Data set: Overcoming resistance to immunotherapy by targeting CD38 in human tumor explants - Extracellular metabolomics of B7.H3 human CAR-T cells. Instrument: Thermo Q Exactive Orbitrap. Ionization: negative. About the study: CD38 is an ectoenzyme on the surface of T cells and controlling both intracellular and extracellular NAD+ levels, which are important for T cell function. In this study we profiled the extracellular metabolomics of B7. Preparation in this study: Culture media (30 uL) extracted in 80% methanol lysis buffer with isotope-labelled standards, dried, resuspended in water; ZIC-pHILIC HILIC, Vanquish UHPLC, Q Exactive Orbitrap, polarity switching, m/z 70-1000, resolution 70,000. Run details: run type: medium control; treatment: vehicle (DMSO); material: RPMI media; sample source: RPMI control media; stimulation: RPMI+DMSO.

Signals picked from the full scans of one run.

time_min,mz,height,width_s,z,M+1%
7.83,222.098,4.0e5,12,-,-
7.84,233.030,2.4e6,16,1,10
7.84,360.011,6.6e5,29,-,-
7.84,530.167,2.7e5,12,-,-
7.86,361.007,2.7e6,28,-,-
7.86,170.997,1.5e6,14,-,-
7.86,397.042,6.2e5,13,-,-
7.86,402.085,4.7e5,13,-,-
7.86,127.040,3.1e5,17,-,-
7.86,394.098,3.0e5,14,-,-
7.86,438.093,2.9e5,23,-,-
7.86,396.046,2.8e5,14,-,-
7.86,351.141,2.6e5,13,-,-
7.88,187.025,1.9e6,18,1,9
7.88,448.114,1.4e6,16,-,-
7.88,439.090,1.2e6,24,1,18
7.88,573.075,7.0e5,14,-,-
7.88,227.078,6.4e5,14,-,-
7.88,371.046,6.0e5,13,-,-
7.88,397.116,5.3e5,14,-,-
7.90,421.079,1.9e6,14,1,16
7.90,135.045,1.9e6,47,-,-
7.90,420.083,6.2e5,10,-,-
7.90,261.109,6.2e5,16,-,-
7.90,572.078,4.6e5,17,-,-
7.90,277.037,2.6e5,20,-,-
7.92,481.117,9.9e5,11,-,-
7.92,218.030,8.7e5,44,-,-
7.92,176.071,8.2e5,91,-,-
7.92,571.075,6.9e5,17,-,-
7.92,480.120,6.6e5,10,-,-
7.92,548.059,5.2e5,22,-,-
7.92,115.020,4.4e5,8,-,-
7.92,290.051,3.1e5,23,-,-
7.92,335.079,3.1e5,26,-,-
7.92,491.084,2.9e5,21,-,-
7.94,394.080,2.1e6,18,-,-
7.94,307.084,9.3e5,21,-,-
7.94,393.083,7.3e5,18,-,-
7.94,229.035,4.9e5,24,-,-
7.94,377.072,4.4e5,16,-,-
7.94,531.127,3.4e5,7,-,-
7.94,451.112,2.8e5,24,-,-
7.96,367.069,2.7e6,18,-,-
7.96,378.072,1.8e6,22,-,-
7.96,349.058,1.7e6,26,1,11
7.96,445.082,1.2e6,18,1,22
7.96,165.040,1.1e6,21,-,-
7.96,350.090,9.5e5,18,-,-
7.96,481.100,8.0e5,18,-,-
7.96,127.999,7.1e5,44,-,-
7.96,422.111,6.2e5,16,-,-
7.96,187.042,6.0e5,21,-,-
7.96,365.090,4.8e5,23,-,-
7.96,404.064,4.7e5,24,-,-
7.96,387.057,4.3e5,32,-,-
7.96,324.065,4.2e5,21,-,-
7.96,327.038,4.1e5,14,-,-
7.96,375.091,3.6e5,16,-,-
7.96,284.031,3.5e5,10,-,-
7.96,657.151,3.4e5,13,-,-
7.96,204.056,3.3e5,23,-,-
7.96,239.140,3.0e5,51,-,-
7.96,91.040,2.8e5,66,-,-
7.96,245.999,2.7e5,16,-,-
7.98,215.032,2.2e6,16,-,-
7.98,468.104,2.0e6,17,-,-
7.98,367.129,1.7e6,14,-,-
7.98,337.094,1.7e6,13,-,-
7.98,492.103,1.5e6,20,-,-
7.98,153.017,1.2e6,17,-,-
7.98,162.041,1.1e6,25,-,-
7.98,217.029,8.1e5,13,-,-
7.98,367.136,7.8e5,13,-,-
7.98,463.092,6.7e5,17,-,-
7.98,86.025,6.3e5,39,-,-
7.98,553.160,6.2e5,13,-,-
7.98,234.062,6.0e5,39,-,-
7.98,465.106,5.3e5,22,-,-
7.98,284.039,5.3e5,18,-,-
7.98,580.259,5.0e5,45,-,-
7.98,396.083,4.9e5,16,-,-
7.98,336.098,4.7e5,10,-,-
7.98,91.778,4.5e5,15,-,-
7.98,444.086,4.2e5,16,-,-
7.98,403.116,3.9e5,13,-,-
7.98,371.083,3.7e5,15,-,-
7.98,409.079,3.4e5,17,-,-
7.98,209.030,3.1e5,40,-,-
7.98,242.051,3.0e5,18,-,-
7.98,256.236,2.7e5,73,-,-
7.98,276.077,2.7e5,16,-,-
7.98,289.961,2.6e5,26,-,-
8.00,377.088,2.1e6,23,-,-
8.00,471.079,2.1e6,20,1,18
8.00,282.033,2.1e6,20,-,-
8.00,397.079,1.5e6,21,1,14
8.00,149.045,1.3e6,16,-,-
8.00,317.051,8.8e5,20,1,16
8.00,349.094,4.4e5,18,-,-
8.00,434.111,4.4e5,21,-,-
8.00,395.100,4.2e5,22,-,-
8.00,480.103,3.3e5,12,-,-
8.00,365.073,3.3e5,20,-,-
8.00,423.095,3.3e5,20,-,-
8.00,359.119,3.3e5,11,-,-
8.00,425.110,3.0e5,13,-,-
8.00,132.019,2.6e5,30,-,-
8.02,277.073,1.4e6,16,-,-
8.02,547.168,1.1e6,12,1,30
8.02,616.087,7.4e5,29,-,-
8.02,320.079,5.1e5,23,-,-
8.02,395.084,4.2e5,15,-,-
8.02,148.991,4.0e5,15,-,-
8.02,305.000,3.9e5,23,-,-
8.02,546.171,3.6e5,8,-,-
8.02,435.095,3.3e5,23,-,-
8.02,121.050,3.3e5,37,-,-
8.04,403.060,2.5e6,33,-,-
8.04,125.024,1.7e6,25,-,-
8.04,293.051,1.7e6,30,-,-
8.04,470.082,1.3e6,17,-,-
8.04,205.052,1.2e6,22,-,-
8.04,511.110,9.5e5,17,1,20
8.04,347.078,6.5e5,18,-,-
8.04,392.081,3.6e5,14,-,-
8.04,362.090,3.4e5,21,-,-
8.06,348.074,2.6e6,21,-,-
8.06,131.035,2.5e6,18,-,-
8.06,85.029,2.0e6,16,-,-
8.06,262.056,1.6e6,25,-,-
8.06,131.018,1.4e6,31,-,-
8.06,95.980,1.3e6,74,-,-
8.06,189.051,9.8e5,37,-,-
8.06,364.069,9.6e5,17,-,-
8.06,411.095,7.7e5,17,-,-
8.06,83.014,7.3e5,21,-,-
8.06,396.095,6.8e5,22,-,-
8.06,308.098,6.7e5,21,-,-
8.06,192.039,6.6e5,23,-,-
8.06,88.004,6.5e5,32,-,-
8.06,406.079,6.5e5,24,-,-
8.06,510.130,6.3e5,10,-,-
8.06,277.086,6.3e5,10,-,-
8.06,163.113,4.8e5,77,-,-
8.06,358.046,4.5e5,13,-,-
8.06,348.062,4.4e5,21,-,-
8.06,419.034,4.3e5,22,-,-
8.06,391.069,3.9e5,15,-,-
8.06,72.993,3.8e5,41,-,-
8.06,269.087,3.8e5,16,-,-
8.06,99.045,3.5e5,23,-,-
8.06,659.130,3.3e5,17,-,-
8.06,412.055,3.2e5,13,-,-
8.06,566.135,3.1e5,17,-,-
8.06,353.156,2.8e5,12,-,-
8.06,315.093,2.8e5,10,-,-
8.06,80.965,2.8e5,70,-,-
8.06,126.056,2.7e5,35,-,-
8.07,352.105,2.6e6,12,1,12
8.07,359.043,1.7e6,12,1,13
8.07,511.127,7.8e5,10,-,-
8.07,351.109,6.2e5,13,-,-
8.07,95.014,5.5e5,15,-,-
8.07,115.040,5.4e5,18,-,-
8.07,164.056,5.1e5,14,-,-
8.07,91.022,5.0e5,70,-,-
8.07,124.040,4.8e5,79,-,-
8.07,351.057,4.2e5,13,-,-
8.07,368.072,4.1e5,18,-,-
8.07,393.102,3.5e5,18,-,-
8.07,321.063,3.3e5,24,-,-
8.09,97.029,6.1e5,23,-,-
8.09,580.130,4.8e5,15,-,-
8.09,200.104,4.2e5,18,-,-
8.09,453.105,4.1e5,20,-,-
8.11,272.088,2.2e6,26,1,15
8.11,450.105,1.3e6,18,-,-
8.11,255.062,1.1e6,12,-,-
8.11,549.055,1.0e6,23,-,-
8.11,142.998,9.6e5,10,-,-
8.11,295.079,7.2e5,10,-,-
8.11,278.981,7.0e5,9,-,-
8.11,126.999,4.5e5,10,-,-
8.11,447.095,4.0e5,20,-,-
8.11,146.082,3.6e5,23,-,-
8.11,158.061,3.3e5,35,-,-
8.11,116.928,3.0e5,22,-,-
8.11,139.015,3.0e5,20,-,-
8.13,361.058,2.5e6,15,-,-
8.13,102.056,2.3e6,13,-,-
8.13,153.067,1.8e6,10,-,-
8.13,76.970,1.7e6,75,-,-
8.13,232.924,7.3e5,7,-,-
8.13,360.063,6.9e5,10,-,-
8.13,288.053,6.5e5,23,-,-
8.13,121.041,3.9e5,18,-,-
8.13,135.056,3.7e5,15,-,-
8.13,499.141,3.5e5,17,-,-
8.13,173.957,3.1e5,23,-,-
8.13,395.063,2.9e5,21,-,-
8.13,438.985,2.9e5,13,-,-
8.13,123.009,2.9e5,28,-,-
8.13,96.985,2.8e5,26,-,-
8.13,427.052,2.7e5,15,-,-
8.15,123.056,1.2e6,13,-,-
8.15,362.008,3.8e5,30,-,-
8.15,308.079,3.4e5,13,-,-
8.17,164.038,2.5e6,6,-,-
8.17,151.996,1.3e6,36,-,-
8.17,343.088,5.7e5,13,-,-
8.17,539.122,5.3e5,9,-,-
8.19,309.021,5.4e5,13,-,-
8.19,417.011,4.9e5,12,-,-
8.19,447.062,3.7e5,10,-,-
8.19,538.126,2.9e5,6,-,-
8.19,269.047,2.7e5,16,-,-
8.21,190.072,1.1e6,8,-,-
8.21,455.047,4.6e5,10,-,-
8.21,172.001,4.4e5,22,-,-
8.21,336.074,4.2e5,12,-,-
8.21,189.004,3.6e5,29,-,-
8.21,375.057,3.1e5,26,-,-
8.21,372.971,3.0e5,12,-,-
8.21,416.014,2.8e5,9,-,-
8.21,204.999,2.7e5,21,-,-
8.23,409.025,2.1e6,13,1,14
8.23,478.137,8.4e5,9,1,18
8.23,330.052,8.2e5,18,-,-
8.23,326.091,6.7e5,9,-,-
8.23,408.029,5.8e5,12,-,-
8.23,313.020,4.8e5,15,-,-
8.23,533.024,4.0e5,7,-,-
8.23,504.080,3.0e5,9,-,-
8.23,371.987,3.0e5,8,-,-
8.23,390.048,2.7e5,17,-,-
8.25,362.053,2.7e6,8,1,16
8.25,247.093,1.1e6,10,-,-
8.25,362.986,8.1e5,10,-,-
8.25,344.976,7.6e5,8,-,-
8.25,173.082,4.2e5,9,-,-
8.25,487.002,3.9e5,10,-,-
8.27,243.051,1.3e6,32,-,-
8.27,320.062,8.5e5,14,-,-
8.27,462.105,7.6e5,8,1,18
8.27,319.067,4.7e5,24,-,-
8.27,389.073,4.6e5,30,-,-
8.27,230.067,3.3e5,17,-,-
8.27,380.063,2.7e5,7,-,-
8.29,369.121,2.8e6,8,1,14
8.29,200.056,2.6e6,14,1,8
8.29,345.027,1.1e6,17,1,15
8.29,334.058,8.1e5,17,-,-
8.29,368.124,7.9e5,9,-,-
8.29,454.120,6.7e5,10,-,-
8.29,348.080,6.4e5,8,-,-
8.29,370.061,5.8e5,12,-,-
8.29,116.983,4.8e5,32,-,-
8.29,165.019,4.3e5,22,-,-
8.29,433.079,3.6e5,16,-,-
8.29,503.112,3.1e5,8,-,-
8.29,132.030,3.0e5,10,-,-
8.29,344.031,2.9e5,12,-,-
8.31,133.014,1.8e6,18,-,-
8.31,380.100,7.0e5,12,-,-
8.31,480.153,6.3e5,9,-,-
8.31,200.067,6.2e5,12,-,-
8.31,377.063,4.1e5,8,-,-
8.31,166.034,4.1e5,9,-,-
8.31,272.077,3.9e5,12,-,-
8.31,181.062,3.1e5,13,-,-
8.32,372.115,6.8e5,10,-,-
8.32,363.074,5.2e5,13,-,-
8.32,128.983,4.5e5,23,-,-
8.32,170.052,4.0e5,8,-,-
8.32,451.126,3.7e5,12,-,-
8.32,494.119,3.3e5,10,-,-
8.32,376.050,3.0e5,16,-,-
8.32,351.038,2.9e5,20,-,-
8.34,381.085,1.4e6,12,1,15
8.34,96.977,9.1e5,74,-,-
8.34,114.031,6.4e5,16,-,-
8.34,346.117,4.7e5,8,-,-
8.34,179.019,3.4e5,16,-,-
8.34,334.075,3.0e5,7,-,-
8.34,543.153,2.6e5,7,-,-
8.36,245.114,1.6e6,9,-,-
8.36,370.140,1.4e6,9,-,-
8.36,495.116,1.3e6,12,1,22
8.36,363.023,1.0e6,13,-,-
8.36,269.961,6.2e5,10,-,-
8.36,219.175,5.8e5,79,-,-
8.36,391.116,4.0e5,7,-,-
8.36,369.085,3.8e5,10,-,-
8.36,309.099,3.3e5,10,-,-
8.36,273.061,2.8e5,17,-,-
8.36,343.051,2.7e5,15,-,-
8.38,133.014,2.5e6,17,-,-
8.38,207.068,1.5e6,12,-,-
8.38,163.061,8.7e5,10,-,-
8.38,294.083,8.6e5,10,1,26
8.38,271.959,6.6e5,12,-,-
8.38,372.012,5.7e5,8,-,-
8.38,370.014,5.2e5,10,-,-
8.38,249.025,4.0e5,16,-,-
8.38,206.071,3.4e5,13,-,-
8.38,180.842,3.3e5,3,-,-
8.38,254.881,3.3e5,7,-,-
8.38,178.844,2.9e5,6,-,-
8.38,362.027,2.8e5,9,-,-
8.40,272.943,1.4e6,9,-,-
8.40,142.917,7.0e5,12,-,-
8.40,373.069,4.4e5,7,-,-
8.40,224.762,3.3e5,12,-,-
8.40,252.884,3.3e5,8,-,-
8.40,475.110,3.2e5,9,-,-
8.40,226.938,3.1e5,10,-,-
8.40,267.034,2.7e5,13,-,-
8.42,270.945,1.4e6,9,-,-
8.42,140.919,7.2e5,10,-,-
8.42,280.977,6.3e5,7,-,-
8.42,282.975,6.2e5,7,-,-
8.42,122.072,4.3e5,8,-,-
8.42,366.970,4.1e5,8,-,-
8.42,290.990,4.0e5,10,-,-
8.42,364.971,3.8e5,7,-,-
8.42,224.940,3.2e5,8,-,-
8.42,109.041,3.1e5,13,-,-
8.42,288.992,3.0e5,7,-,-
8.42,247.994,2.9e5,6,-,-
8.44,212.056,2.6e6,10,-,-
8.44,354.109,2.3e6,8,-,-
8.44,284.049,1.6e6,9,-,-
8.44,165.029,1.2e6,8,-,-
8.44,178.815,6.5e5,8,-,-
8.44,239.030,5.9e5,6,-,-
8.44,365.084,5.7e5,7,1,27
8.44,345.104,5.7e5,21,-,-
8.44,258.945,5.4e5,9,-,-
8.44,185.056,5.0e5,6,-,-
8.44,345.074,4.2e5,8,-,-
8.44,202.044,3.6e5,20,-,-
8.44,176.817,3.1e5,9,-,-
8.44,306.677,2.7e5,7,-,-
8.46,144.030,5.7e5,46,-,-
8.46,331.078,5.4e5,13,-,-
8.46,291.083,3.1e5,17,-,-
8.48,214.956,1.8e6,8,-,-
8.48,199.805,1.5e6,11,-,-
8.48,136.891,5.2e5,13,-,-
8.48,429.068,4.7e5,10,-,-
8.48,332.043,3.1e5,10,-,-
8.50,269.014,2.3e6,9,-,-
8.50,195.811,2.3e6,10,-,-
8.50,216.954,2.0e6,8,-,-
8.50,266.998,1.6e6,16,-,-
8.50,162.839,1.5e6,14,-,-
8.50,135.045,1.1e6,7,-,-
8.50,238.007,1.0e6,9,-,-
8.50,334.991,7.5e5,7,-,-
8.50,245.125,5.8e5,5,-,-
8.50,222.764,5.7e5,13,-,-
8.50,316.981,5.6e5,5,-,-
8.50,244.966,5.3e5,7,-,-
8.50,222.999,5.2e5,7,-,-
8.50,242.950,5.2e5,8,-,-
8.50,244.948,5.0e5,11,-,-
8.50,135.071,4.8e5,10,-,-
8.50,246.964,4.4e5,8,-,-
8.50,201.802,3.9e5,8,-,-
8.50,142.051,3.7e5,9,-,-
8.52,135.034,2.3e6,8,-,-
8.52,160.842,1.7e6,13,-,-
8.52,351.055,1.0e6,8,-,-
8.52,321.044,9.8e5,8,-,-
8.52,164.836,5.9e5,13,-,-
8.52,343.034,4.7e5,9,-,-
8.52,383.026,4.5e5,7,-,-
8.54,329.072,2.7e6,9,-,-
8.54,192.988,1.1e6,8,-,-
8.54,161.026,7.3e5,10,-,-
8.54,268.017,6.0e5,9,-,-
8.54,331.088,5.0e5,8,-,-
8.54,335.062,4.8e5,8,-,-
8.54,301.077,4.4e5,5,-,-
8.55,299.062,2.8e6,8,-,-
8.55,341.018,1.9e6,9,-,-
8.55,271.066,1.8e6,8,-,-
8.55,313.023,1.7e6,8,-,-
8.55,349.039,1.6e6,9,1,23
8.55,369.013,1.0e6,9,-,-
8.55,101.005,7.3e5,6,-,-
8.55,266.930,3.9e5,13,-,-
8.55,76.763,3.4e5,8,-,-
8.57,220.983,2.0e6,10,-,-
8.57,203.036,1.1e6,8,-,-
8.57,277.037,1.0e6,13,-,-
8.57,290.056,9.6e5,7,-,-
8.57,419.066,9.2e5,5,-,-
8.57,449.075,8.3e5,13,-,-
